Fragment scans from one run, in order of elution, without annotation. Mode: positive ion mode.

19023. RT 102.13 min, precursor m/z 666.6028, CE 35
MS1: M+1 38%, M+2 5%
<MZ>324.7890 378.9608 389.6999 420.2221 424.2813 433.0791 440.1176 496.4265 502.4283 568.7908 578.4432 606.5306 608.5926 609.3337 610.5234 638.9120 647.8736 648.6854</MZ>
<int>17 20 19 30 15 16 18 33 40 19 40 65 26 18 15 26 86 100</int>

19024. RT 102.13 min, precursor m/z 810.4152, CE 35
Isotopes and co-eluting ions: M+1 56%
<MZ>259.1221 388.3574 405.2444 422.2818 430.3657 431.4562 493.3903 501.4272 550.4634 551.4478 560.4033 568.3361 580.4588 630.2289 707.6063 735.6236 791.4583 792.5471</MZ>
<int>3 5 3 3 3 3 9 4 5 3 2 100 6 4 3 10 2 6</int>

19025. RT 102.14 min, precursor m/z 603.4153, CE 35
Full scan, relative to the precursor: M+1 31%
<MZ>204.8231 286.0518 358.4302 361.3291 374.3438 375.3679 409.2719 410.4202 411.4485 433.4702 451.4113 459.4930 477.5196 557.4680 561.5660 568.6041 585.4877 586.5596</MZ>
<int>4 6 4 4 7 6 20 8 5 4 8 4 5 5 3 6 100 43</int>

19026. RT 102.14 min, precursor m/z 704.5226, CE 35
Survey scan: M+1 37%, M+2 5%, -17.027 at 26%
<MZ>384.2929 390.1685 431.7103 463.2610 475.2955 516.8055 518.4796 565.5058 571.5157 616.6042 626.8747 645.7529 647.7797 649.2142 658.6189 676.6745 685.8994 686.7861</MZ>
<int>28 42 77 40 56 36 32 51 67 39 64 67 83 54 29 68 77 100</int>

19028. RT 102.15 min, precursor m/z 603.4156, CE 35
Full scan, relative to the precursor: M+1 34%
<MZ>286.3207 345.3390 374.3945 409.2170 425.3196 426.3568 449.4434 451.3481 459.3001 477.3561 526.6545 540.5599 557.7050 567.4933 568.6184 584.9459 585.5638 586.4993</MZ>
<int>5 8 7 10 10 7 6 11 6 7 5 5 5 8 5 32 100 6</int>

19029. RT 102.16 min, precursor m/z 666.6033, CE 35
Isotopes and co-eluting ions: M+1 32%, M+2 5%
<MZ>324.3873 410.4839 505.4559 537.5095 539.5349 574.6641 580.4160 583.6757 599.3643 608.9639 609.9955 610.9061 638.4024 639.4890 647.6596 648.6658 649.6379 650.3577</MZ>
<int>30 15 12 20 13 21 19 17 18 19 15 47 24 17 30 100 40 26</int>

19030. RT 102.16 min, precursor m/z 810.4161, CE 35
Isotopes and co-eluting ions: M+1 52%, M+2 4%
<MZ>388.4385 422.3710 426.3107 430.4737 431.4332 465.3519 493.1537 501.4855 534.3215 550.3493 560.4771 566.2852 568.2896 580.4815 630.4025 707.4919 735.4711 792.6238</MZ>
<int>2 2 2 2 2 2 9 4 2 3 3 2 100 4 3 4 11 5</int>

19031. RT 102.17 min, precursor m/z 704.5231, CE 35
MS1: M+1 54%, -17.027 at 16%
<MZ>349.0989 373.2131 473.6757 477.3546 549.6216 630.7050 634.0545 640.7227 643.4449 644.7711 645.7401 646.7673 647.8687 648.7565 658.6483 685.7366 686.6795 687.7411</MZ>
<int>16 17 21 16 23 37 15 18 18 20 32 29 48 33 18 77 100 19</int>

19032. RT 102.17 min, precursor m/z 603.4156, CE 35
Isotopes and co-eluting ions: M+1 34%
<MZ>345.2886 346.2960 349.3669 374.3346 388.3451 409.2920 410.4400 451.4023 452.4566 459.4833 477.4333 526.4368 540.2679 557.4893 567.5781 568.5324 585.5240 586.5517</MZ>
<int>6 3 3 4 4 23 9 7 3 3 5 5 3 3 7 6 100 36</int>

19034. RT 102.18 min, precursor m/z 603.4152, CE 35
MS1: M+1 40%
<MZ>286.2997 345.3136 374.3881 388.3591 409.4541 425.3687 426.3611 449.4863 451.4833 477.4999 526.6776 540.3747 557.5618 566.9318 567.6420 568.4869 584.4902 585.5383</MZ>
<int>5 5 5 4 12 8 7 4 10 5 4 4 5 4 5 4 10 100</int>

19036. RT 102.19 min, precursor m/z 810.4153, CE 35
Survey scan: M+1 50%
<MZ>388.2656 403.4404 430.4602 431.3828 493.2457 501.3546 542.5135 550.4704 560.4401 566.4406 568.3234 580.4129 613.5922 630.1898 707.5157 735.4863 791.7130 792.6494</MZ>
<int>5 2 3 4 7 5 2 5 4 2 100 4 3 3 5 10 4 5</int>

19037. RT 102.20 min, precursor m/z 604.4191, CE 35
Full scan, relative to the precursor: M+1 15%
<MZ>345.3223 346.4175 388.4280 400.2543 409.3121 410.3998 411.4410 425.4312 451.4453 459.3626 473.4071 474.7473 477.3949 526.4518 567.6990 568.7028 585.5161 586.5512</MZ>
<int>8 5 4 5 18 6 5 4 7 4 4 4 4 4 4 4 100 36</int>

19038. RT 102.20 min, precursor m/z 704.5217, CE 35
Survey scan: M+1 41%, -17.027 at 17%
<MZ>450.5347 479.4178 527.6956 547.5201 611.1024 617.4280 629.4233 633.8495 639.6688 645.7231 647.6264 648.5229 649.7366 659.9020 675.8735 676.9070 685.7852 686.7252</MZ>
<int>33 16 22 25 19 16 16 23 18 29 46 17 14 37 23 26 39 100</int>

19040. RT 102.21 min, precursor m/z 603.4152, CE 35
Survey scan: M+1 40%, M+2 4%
<MZ>286.3340 345.2848 374.4478 409.3487 411.2682 425.3072 426.3585 451.4076 459.4590 473.5453 477.4890 526.5461 557.4066 567.6140 568.6106 584.5067 585.5286 586.4238</MZ>
<int>6 6 4 4 5 8 8 13 4 4 9 7 6 6 5 16 100 7</int>

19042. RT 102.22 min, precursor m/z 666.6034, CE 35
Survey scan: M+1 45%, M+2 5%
<MZ>241.3020 267.0041 414.0394 423.4291 466.5263 480.5165 485.3907 506.3942 510.7127 524.8683 568.5706 579.2526 606.2790 621.9636 638.5523 639.4744 647.8012 649.0504</MZ>
<int>18 19 31 19 15 20 16 18 23 18 17 27 26 18 32 44 21 100</int>

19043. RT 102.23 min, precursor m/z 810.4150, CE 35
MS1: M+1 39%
<MZ>388.3631 403.4744 430.4188 431.5131 493.4063 501.4998 550.2611 560.4649 567.7266 568.3875 580.4705 613.5865 629.7399 630.5408 707.4620 735.6087 791.8107 792.7068</MZ>
<int>4 3 3 4 11 3 8 4 9 100 7 6 3 3 4 10 5 5</int>

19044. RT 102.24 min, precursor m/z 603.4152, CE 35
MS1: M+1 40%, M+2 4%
<MZ>345.4146 374.3610 388.1533 393.3342 409.3152 411.5046 447.4330 451.2941 459.3847 477.3900 526.5513 540.5125 557.5959 561.6484 567.6717 568.5258 585.4648 586.5859</MZ>
<int>6 5 3 4 19 5 5 11 9 6 6 3 4 4 6 6 100 29</int>

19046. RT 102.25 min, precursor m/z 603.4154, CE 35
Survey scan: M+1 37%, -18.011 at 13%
<MZ>221.1700 362.3633 409.4188 425.3207 426.3662 435.4412 438.7325 449.4344 451.3804 526.5129 543.1705 545.3479 557.3327 567.5924 568.4807 584.4894 585.5134 586.5759</MZ>
<int>4 5 5 8 11 4 4 7 13 4 8 7 8 5 8 19 100 8</int>

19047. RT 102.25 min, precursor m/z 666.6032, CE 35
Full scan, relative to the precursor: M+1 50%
<MZ>266.2083 276.2401 299.3007 440.4769 482.4755 489.5826 497.7227 507.6007 544.8613 549.2523 581.4208 597.1540 605.4776 630.9031 638.6411 647.6514 648.6953 649.8351</MZ>
<int>37 33 33 52 38 35 32 56 35 44 34 96 39 86 66 77 100 36</int>

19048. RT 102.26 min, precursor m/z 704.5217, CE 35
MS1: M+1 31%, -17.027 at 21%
<MZ>364.9186 402.2767 488.5656 490.8513 549.5844 620.7311 624.8300 629.6922 644.1594 645.4721 646.7010 647.5956 652.2404 675.2366 675.9353 685.7996 686.6332 695.3809</MZ>
<int>43 28 32 30 46 30 34 43 44 47 41 67 27 44 44 46 100 29</int>

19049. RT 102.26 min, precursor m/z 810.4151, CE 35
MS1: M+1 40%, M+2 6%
<MZ>388.4504 405.3235 422.3665 430.4329 431.4021 465.3868 493.2875 501.4421 550.2853 560.5527 568.3606 580.4520 613.5529 630.4475 717.4090 735.6299 791.8150 792.5338</MZ>
<int>6 3 3 4 4 4 14 5 8 3 100 4 5 3 3 11 3 7</int>

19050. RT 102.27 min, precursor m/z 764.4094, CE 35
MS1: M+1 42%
<MZ>350.3411 364.3655 378.3349 392.2735 461.4310 500.5458 509.2947 518.4129 566.4318 594.4107 611.7904 612.5127 661.6580 671.5048 689.4982 705.7122 745.7848 746.5445</MZ>
<int>13 9 11 100 24 15 15 30 9 23 10 38 13 13 55 9 22 38</int>

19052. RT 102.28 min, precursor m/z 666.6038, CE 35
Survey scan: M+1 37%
<MZ>244.9027 316.3383 323.0441 404.1901 456.4619 490.2834 510.7244 523.5749 524.4589 596.2809 610.4481 617.5668 637.3907 647.7179 648.7023 649.5660 652.0102 666.5988</MZ>
<int>10 12 14 9 15 9 13 15 25 18 37 17 26 43 100 54 18 11</int>

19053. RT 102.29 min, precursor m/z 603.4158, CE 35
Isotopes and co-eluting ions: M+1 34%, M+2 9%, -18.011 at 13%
<MZ>286.1505 343.3804 374.3541 409.3729 425.4155 426.3445 447.4238 451.4290 477.2537 542.5901 544.5504 545.6620 557.5396 567.5872 568.5573 584.6964 585.5618 586.4302</MZ>
<int>6 5 5 5 12 19 5 13 8 7 7 8 6 6 5 40 100 15</int>

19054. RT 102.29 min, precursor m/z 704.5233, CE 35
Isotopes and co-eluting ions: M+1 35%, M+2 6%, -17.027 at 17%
<MZ>272.2423 375.4030 392.4158 419.2576 432.4775 508.4764 531.2485 537.8472 546.5880 642.7521 643.9622 646.5877 648.0096 648.6989 659.9487 675.7441 685.8544 686.5674</MZ>
<int>15 24 27 16 16 15 15 17 16 20 37 35 40 29 18 24 40 100</int>

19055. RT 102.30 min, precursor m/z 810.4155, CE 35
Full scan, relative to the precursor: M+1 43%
<MZ>318.2331 388.3475 403.3765 431.5255 465.3855 493.3596 501.3641 550.4777 560.5445 567.8417 568.4701 580.3537 613.6541 630.2154 707.5924 735.4459 791.7097 792.7081</MZ>
<int>3 4 3 4 5 16 5 4 3 20 100 5 5 3 5 9 3 7</int>

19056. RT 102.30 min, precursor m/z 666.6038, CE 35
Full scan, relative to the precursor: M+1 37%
<MZ>287.1662 341.0920 380.2299 457.2795 501.5953 516.5292 541.2320 567.4584 593.7654 607.6053 609.6829 623.8437 625.6461 631.6367 638.5219 648.9105 649.7805 650.6417</MZ>
<int>20 24 22 18 19 28 24 21 20 21 19 28 28 25 25 31 100 27</int>

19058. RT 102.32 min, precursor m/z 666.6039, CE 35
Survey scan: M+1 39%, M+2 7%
<MZ>336.4045 388.4513 459.5344 466.2534 512.7099 521.4191 534.3513 554.3893 578.5197 609.3994 610.6716 630.6159 638.6554 639.8159 647.6710 648.5499 649.6982 650.4680</MZ>
<int>7 8 10 8 7 6 7 12 7 22 19 12 7 8 8 100 24 9</int>

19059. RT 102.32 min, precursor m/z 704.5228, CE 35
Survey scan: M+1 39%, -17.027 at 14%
<MZ>373.3005 392.4485 442.3175 505.4554 589.7409 598.5123 604.8238 607.6582 613.7487 622.7117 642.3531 644.6135 646.1300 657.7760 667.7125 676.7205 685.6769 686.8218</MZ>
<int>39 24 18 21 19 16 20 25 16 23 23 27 27 25 22 30 58 100</int>

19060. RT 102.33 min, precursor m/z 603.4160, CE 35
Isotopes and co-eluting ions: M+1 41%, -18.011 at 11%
<MZ>266.0568 313.1539 343.3124 344.4030 375.4456 409.4094 425.3560 426.3993 451.4803 459.4717 501.5114 542.7777 543.5471 545.6501 557.5178 584.4306 585.6170 586.6803</MZ>
<int>7 5 6 8 5 10 30 51 11 7 6 13 5 12 12 41 100 8</int>

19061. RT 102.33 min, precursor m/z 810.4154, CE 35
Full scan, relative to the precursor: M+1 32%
<MZ>259.2169 318.0980 388.3115 431.5146 493.3253 501.6007 550.3561 566.3425 568.3688 580.3372 613.5611 614.5289 630.2564 707.5240 734.8961 735.6520 791.6700 792.6389</MZ>
<int>3 3 4 3 9 3 6 3 100 6 5 5 3 4 3 10 5 9</int>

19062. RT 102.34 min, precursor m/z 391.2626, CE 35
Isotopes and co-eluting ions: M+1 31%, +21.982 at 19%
<MZ>159.0603 193.1608 197.1840 199.0956 207.0650 213.0971 225.1615 231.2225 289.2365 293.3393 307.2016 333.2034 335.2858 345.4237 348.3399 355.3405 363.3569 373.2770</MZ>
<int>9 6 7 11 6 6 8 10 6 9 6 9 61 13 19 12 100 66</int>

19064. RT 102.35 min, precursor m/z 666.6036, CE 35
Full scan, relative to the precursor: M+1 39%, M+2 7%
<MZ>353.2076 410.2919 426.3640 460.4599 550.4413 553.5004 554.5828 579.3381 581.5927 583.7475 592.7170 594.9964 599.3989 609.8862 623.3641 630.6030 647.6835 648.6876</MZ>
<int>16 13 15 26 15 14 14 13 23 19 36 13 14 26 21 25 84 100</int>

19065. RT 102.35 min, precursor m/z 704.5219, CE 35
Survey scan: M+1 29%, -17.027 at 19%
<MZ>399.4191 433.3530 465.5035 506.7278 515.8994 527.9224 533.3862 558.9003 562.4134 592.3258 603.6743 647.7348 648.7569 659.7990 661.1541 676.7993 686.4547 687.4970</MZ>
<int>16 26 22 30 26 16 18 18 16 21 37 56 64 42 18 46 100 29</int>

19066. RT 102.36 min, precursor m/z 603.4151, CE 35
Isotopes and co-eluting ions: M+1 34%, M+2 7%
<MZ>343.3134 409.3650 411.2780 425.3505 426.3821 427.2672 435.5271 521.4492 528.4476 539.6512 545.4915 556.8615 557.5942 567.4888 575.5214 584.6208 585.5857 586.4639</MZ>
<int>7 9 8 51 79 6 10 8 7 7 11 7 15 8 8 34 100 17</int>

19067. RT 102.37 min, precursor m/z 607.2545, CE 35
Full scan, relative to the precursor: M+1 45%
<MZ>487.3560 519.3733 529.3969 533.4001 547.3521 548.3829 561.4094 575.3527 579.3890 580.4560 588.7580 589.4752</MZ>
<int>5 16 3 2 100 7 3 3 95 9 4 7</int>

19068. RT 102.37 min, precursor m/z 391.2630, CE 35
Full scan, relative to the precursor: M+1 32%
<MZ>159.1056 193.0406 199.1013 225.1306 231.1955 235.1299 236.2069 279.2344 293.3007 307.3079 333.3230 335.2689 345.3843 348.3658 349.3191 355.3907 363.2588 373.2974</MZ>
<int>7 7 14 10 8 8 9 7 10 9 13 60 12 29 8 12 100 72</int>

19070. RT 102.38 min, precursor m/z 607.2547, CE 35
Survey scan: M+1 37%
<MZ>487.3338 519.3889 529.3530 547.3671 548.3853 561.3843 575.4240 579.4180 580.4081 588.6040 589.4318</MZ>
<int>4 17 3 100 10 4 3 95 10 4 6</int>

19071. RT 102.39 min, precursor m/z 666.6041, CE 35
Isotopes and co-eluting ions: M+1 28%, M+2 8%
<MZ>227.0581 378.4472 457.6655 492.4692 494.7500 497.3668 502.7180 506.4777 554.6739 595.2722 605.6702 607.6070 609.4670 612.7288 623.5461 638.9553 647.8030 648.8382</MZ>
<int>38 19 16 23 23 22 25 22 35 16 16 21 33 17 29 28 100 81</int>

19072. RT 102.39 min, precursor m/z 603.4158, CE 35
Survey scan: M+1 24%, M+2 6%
<MZ>343.2552 344.2997 392.3668 409.3052 425.2821 426.3861 427.3726 447.1095 531.7076 541.5649 543.5955 545.5346 558.6263 567.4556 571.5771 584.5770 585.4554 586.5196</MZ>
<int>11 6 4 58 32 53 7 3 3 3 6 3 3 6 3 38 100 11</int>

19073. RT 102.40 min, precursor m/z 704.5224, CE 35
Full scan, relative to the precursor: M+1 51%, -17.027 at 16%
<MZ>488.3768 493.4879 530.3685 553.6035 570.1073 605.0384 644.2053 645.7136 647.5602 648.4406 649.4847 659.3730 660.8616 675.4496 676.5406 685.7262 686.7411 687.6223</MZ>
<int>34 28 26 28 46 35 30 85 47 30 36 37 31 59 69 94 100 42</int>

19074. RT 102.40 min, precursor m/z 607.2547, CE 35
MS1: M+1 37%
<MZ>487.2952 519.3700 520.4053 529.3096 547.3947 548.3790 549.3917 561.4003 575.3659 579.4315 580.4340 581.4003 589.4100 590.4606</MZ>
<int>4 18 6 3 100 36 3 4 4 97 34 2 7 3</int>

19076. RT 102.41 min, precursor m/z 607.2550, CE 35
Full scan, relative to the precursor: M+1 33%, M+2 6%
<MZ>487.4078 519.4095 529.3737 546.7949 547.4066 548.5086 561.3802 575.4387 579.4193 580.5286 588.6959 589.4089</MZ>
<int>5 18 3 6 100 11 4 3 98 12 2 6</int>

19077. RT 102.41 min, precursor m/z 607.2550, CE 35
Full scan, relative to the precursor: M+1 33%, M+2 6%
<MZ>487.3062 519.4136 520.5030 529.3426 547.3882 548.4010 549.3582 561.3721 575.3141 579.4196 580.4125 581.3666 589.3821 590.5084</MZ>
<int>4 16 5 3 98 40 2 4 4 100 34 2 7 3</int>

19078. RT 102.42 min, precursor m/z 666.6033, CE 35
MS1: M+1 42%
<MZ>190.1761 195.0630 281.0258 335.4028 373.1379 384.8450 460.4619 497.6580 520.7548 527.3576 578.6133 590.9353 621.8404 622.5109 635.6789 638.3845 647.8325 648.5554</MZ>
<int>11 15 9 10 10 31 10 11 13 11 25 10 22 15 15 23 52 100</int>

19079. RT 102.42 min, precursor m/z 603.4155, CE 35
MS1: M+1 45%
<MZ>343.2885 344.3607 345.3724 401.4944 409.4030 425.2925 426.3488 455.3909 489.4578 545.7048 557.5869 566.4895 567.5154 568.6844 575.7424 584.5782 585.5245 586.6541</MZ>
<int>6 4 7 3 55 19 30 3 3 3 4 3 4 5 3 31 100 6</int>

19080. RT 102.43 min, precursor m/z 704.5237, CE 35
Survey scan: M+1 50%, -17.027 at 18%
<MZ>327.3467 450.2354 566.8928 575.3154 577.6421 578.5728 586.6863 600.7354 604.5917 629.8674 646.5168 648.0557 658.7233 660.0410 676.9421 685.5792 686.7884 687.7563</MZ>
<int>48 66 44 54 42 59 42 71 68 55 53 75 51 73 56 90 94 100</int>

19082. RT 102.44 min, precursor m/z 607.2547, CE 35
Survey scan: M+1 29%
<MZ>487.3417 519.3802 529.3367 533.4234 547.3688 548.4487 561.5367 575.4260 579.4279 580.4814 589.2975</MZ>
<int>4 15 3 2 100 8 3 3 94 8 8</int>

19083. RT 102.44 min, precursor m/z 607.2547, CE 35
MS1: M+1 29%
<MZ>487.3925 519.4476 520.4631 529.3529 547.4025 548.4122 561.4171 575.3503 579.4225 580.4203 589.3945 590.3908</MZ>
<int>5 16 5 3 100 42 3 3 97 38 8 2</int>

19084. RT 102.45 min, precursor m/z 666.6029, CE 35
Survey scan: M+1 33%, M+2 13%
<MZ>201.2282 202.2239 225.0758 287.1741 319.0880 335.2985 378.3617 389.4018 460.4136 525.5886 553.9861 583.4694 606.0645 608.8433 620.6913 636.2520 647.8773 648.7861</MZ>
<int>10 6 5 14 10 14 6 10 6 6 15 6 11 6 8 7 100 34</int>

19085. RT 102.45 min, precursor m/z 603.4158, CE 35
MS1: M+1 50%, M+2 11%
<MZ>409.3762 425.4656 426.4280 567.4886 584.8174 585.4928</MZ>
<int>75 3 5 2 14 100</int>

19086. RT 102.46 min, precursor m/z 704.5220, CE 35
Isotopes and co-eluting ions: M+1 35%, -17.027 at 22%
<MZ>398.3105 427.4667 518.5923 524.3866 542.6720 579.5340 615.0829 642.8940 643.7246 644.3287 648.7733 660.9521 672.8391 676.4817 685.6279 686.4282 687.0644 687.8735</MZ>
<int>39 48 43 64 41 35 54 44 50 44 58 38 42 38 95 100 64 40</int>

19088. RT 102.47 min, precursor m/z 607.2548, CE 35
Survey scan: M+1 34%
<MZ>487.3425 519.3961 529.3585 533.3323 547.3588 548.3694 561.3657 574.4975 575.4877 579.4118 580.4312 589.2745</MZ>
<int>3 14 3 2 100 8 4 2 3 98 9 6</int>

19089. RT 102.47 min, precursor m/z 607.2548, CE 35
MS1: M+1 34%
<MZ>487.3901 519.3863 520.4575 529.3639 547.4041 548.4132 549.4077 561.3924 575.4459 579.3989 580.4367 581.5439 589.4608 590.3820</MZ>
<int>4 17 6 3 100 40 2 4 5 100 40 2 8 2</int>

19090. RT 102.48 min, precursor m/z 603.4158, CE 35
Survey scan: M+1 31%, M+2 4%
<MZ>343.3154 363.1721 391.3525 408.6968 409.3111 425.3007 426.3250 542.4641 543.4879 545.7300 557.5488 559.5301 567.0109 568.2440 571.5662 584.4702 585.5178 586.4422</MZ>
<int>5 3 3 5 48 18 22 5 5 7 7 4 4 5 4 21 100 8</int>

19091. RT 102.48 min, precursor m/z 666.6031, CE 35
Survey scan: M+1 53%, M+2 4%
<MZ>361.4143 370.9247 423.2944 459.6917 513.8144 520.6490 537.4709 556.0419 562.6310 580.9400 581.9548 610.3099 624.1053 630.3126 630.9439 647.7574 648.6331 649.6948</MZ>
<int>4 6 6 4 5 4 8 5 5 12 7 11 10 6 11 100 52 29</int>

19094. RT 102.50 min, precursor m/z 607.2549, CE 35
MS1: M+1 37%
<MZ>487.3873 519.4140 529.4178 533.3945 547.4085 548.4114 561.4247 575.3983 579.3823 580.4711 589.3976</MZ>
<int>5 14 4 3 100 8 4 3 99 10 5</int>

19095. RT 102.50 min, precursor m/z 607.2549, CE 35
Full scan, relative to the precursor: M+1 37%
<MZ>487.3395 519.3702 520.3706 529.2823 547.3694 548.4117 561.3668 575.3629 579.4191 580.4215 589.3940 590.3833</MZ>
<int>3 16 5 2 95 38 3 4 100 34 7 3</int>

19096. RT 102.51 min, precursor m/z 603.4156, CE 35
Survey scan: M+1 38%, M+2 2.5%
<MZ>328.3046 345.2428 409.2985 584.8506 585.5240</MZ>
<int>2 3 75 12 100</int>

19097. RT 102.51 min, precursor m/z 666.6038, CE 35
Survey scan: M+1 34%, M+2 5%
<MZ>196.0653 256.1660 342.1487 369.3760 371.3929 381.2560 402.9048 446.4179 447.5214 477.4786 510.3771 567.7667 581.5195 625.2925 632.4772 638.7999 647.8641 649.3568</MZ>
<int>4 3 3 3 5 3 4 4 6 5 4 5 3 3 6 3 100 25</int>

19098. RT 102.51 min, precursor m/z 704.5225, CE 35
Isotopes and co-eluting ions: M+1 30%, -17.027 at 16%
<MZ>266.1901 275.1802 502.7034 561.4495 563.8336 573.7296 585.4543 616.0681 629.7723 630.4725 632.4686 645.4628 646.8984 648.8030 657.0414 661.7303 686.6500 688.1577</MZ>
<int>12 12 11 12 12 28 10 25 13 10 18 29 26 36 22 17 100 18</int>

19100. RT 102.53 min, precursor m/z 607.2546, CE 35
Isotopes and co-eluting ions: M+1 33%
<MZ>487.3352 519.3689 529.3196 547.3660 548.3774 561.4786 574.3161 575.3641 579.4052 580.4235 589.3817</MZ>
<int>4 17 3 100 9 3 2 3 98 8 6</int>

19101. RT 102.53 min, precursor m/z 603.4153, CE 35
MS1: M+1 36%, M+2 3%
<MZ>345.3165 409.3389 425.3403 426.4088 515.5660 566.6468 567.6558 584.8682 585.5350 586.3724</MZ>
<int>3 67 3 3 2 3 3 22 100 3</int>

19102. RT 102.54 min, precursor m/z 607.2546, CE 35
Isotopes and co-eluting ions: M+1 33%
<MZ>487.3334 519.3520 520.5126 529.3936 547.4216 548.4198 549.4747 561.3701 575.3718 579.4229 580.4101 581.4698 589.3831</MZ>
<int>3 16 6 3 100 34 2 4 3 92 35 2 5</int>

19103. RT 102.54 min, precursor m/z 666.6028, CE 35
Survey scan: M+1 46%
<MZ>329.3254 413.3915 428.1729 443.6663 476.3096 478.6920 488.4851 520.7581 549.6529 567.4929 575.4746 610.3890 623.7542 630.1984 638.8041 647.7435 648.7755 649.6494</MZ>
<int>3 3 3 3 5 3 6 5 5 5 4 4 6 5 4 100 38 6</int>

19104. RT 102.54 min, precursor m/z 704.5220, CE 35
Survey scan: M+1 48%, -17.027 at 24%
<MZ>277.2170 374.1041 443.4511 447.5355 537.3840 565.5536 586.2963 588.6983 590.7077 601.6569 641.5258 644.6627 646.6763 660.1334 668.0690 676.6646 686.6041 687.7567</MZ>
<int>32 29 38 36 28 35 37 30 67 55 28 44 42 26 31 28 100 26</int>

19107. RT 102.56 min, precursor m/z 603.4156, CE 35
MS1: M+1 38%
<MZ>263.1131 369.4141 409.2521 425.2793 426.4238 435.2080 451.3911 511.3155 539.4197 541.7607 542.5595 543.5861 545.4845 559.3932 568.3799 584.5340 585.5101 586.5677</MZ>
<int>3 3 33 5 5 3 3 4 4 3 3 4 6 3 4 24 100 7</int>

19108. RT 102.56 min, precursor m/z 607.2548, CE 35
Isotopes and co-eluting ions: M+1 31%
<MZ>487.3310 519.3792 520.4182 529.3735 547.3839 548.3927 549.3759 561.4111 575.4120 579.4044 580.4116 589.3983 590.3900</MZ>
<int>3 17 7 4 94 37 3 4 5 100 38 7 2</int>

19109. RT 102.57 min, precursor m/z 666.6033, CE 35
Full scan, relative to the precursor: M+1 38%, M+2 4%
<MZ>281.1047 324.3950 334.2805 388.2625 391.3320 413.2783 453.3496 461.1818 477.4791 512.3340 527.7456 554.8427 609.8978 634.5115 638.8040 647.7288 648.5552 649.6649</MZ>
<int>2 2 7 3 3 2 5 2 3 3 3 5 3 3 3 100 10 8</int>

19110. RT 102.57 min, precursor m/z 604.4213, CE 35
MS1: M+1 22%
<MZ>345.3792 409.3329 410.4109 545.3096 567.3940 585.4119 586.4964</MZ>
<int>6 81 5 10 2 100 12</int>

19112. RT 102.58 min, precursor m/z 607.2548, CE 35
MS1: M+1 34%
<MZ>487.4348 519.3962 529.3372 533.5212 547.3838 548.3561 561.4877 575.5042 579.4109 580.5170 588.7587 589.5024</MZ>
<int>4 16 2 2 100 10 3 4 96 10 3 5</int>

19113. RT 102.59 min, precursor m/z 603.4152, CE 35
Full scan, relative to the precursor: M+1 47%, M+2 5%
<MZ>318.9938 345.4120 391.2192 409.4147 426.4247 473.5663 501.5462 540.5805 543.5117 545.5981 558.5792 559.6502 567.4785 568.8387 571.7962 574.3643 584.6485 585.5871</MZ>
<int>3 4 3 47 4 3 3 5 3 4 3 4 6 4 3 3 29 100</int>

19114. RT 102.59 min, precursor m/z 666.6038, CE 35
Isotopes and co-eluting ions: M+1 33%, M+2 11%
<MZ>423.3224 477.8600 526.7638 554.6105 582.3048 606.6223 622.6932 638.1142 647.8032 648.8120 649.7832</MZ>
<int>3 3 2 4 3 3 3 4 100 13 3</int>

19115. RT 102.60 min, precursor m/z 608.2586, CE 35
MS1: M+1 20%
<MZ>487.3709 519.3875 520.3759 529.3138 547.3928 548.3924 549.4544 561.4785 575.3661 579.3986 580.4106 581.5829 589.3905 590.3914</MZ>
<int>3 15 5 3 96 35 2 4 4 100 34 2 7 3</int>

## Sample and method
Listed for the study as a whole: Petroselinum crispum, blank sample
Acquired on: LTQ-FT (Thermo Fisher Scientific)
Run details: treatment: cultivation shelf grown, 34S labeled; tissue: root; organism: Petroselinum crispum; cultivar: Paramount
Title: LC-MS analysis of parsley
Repository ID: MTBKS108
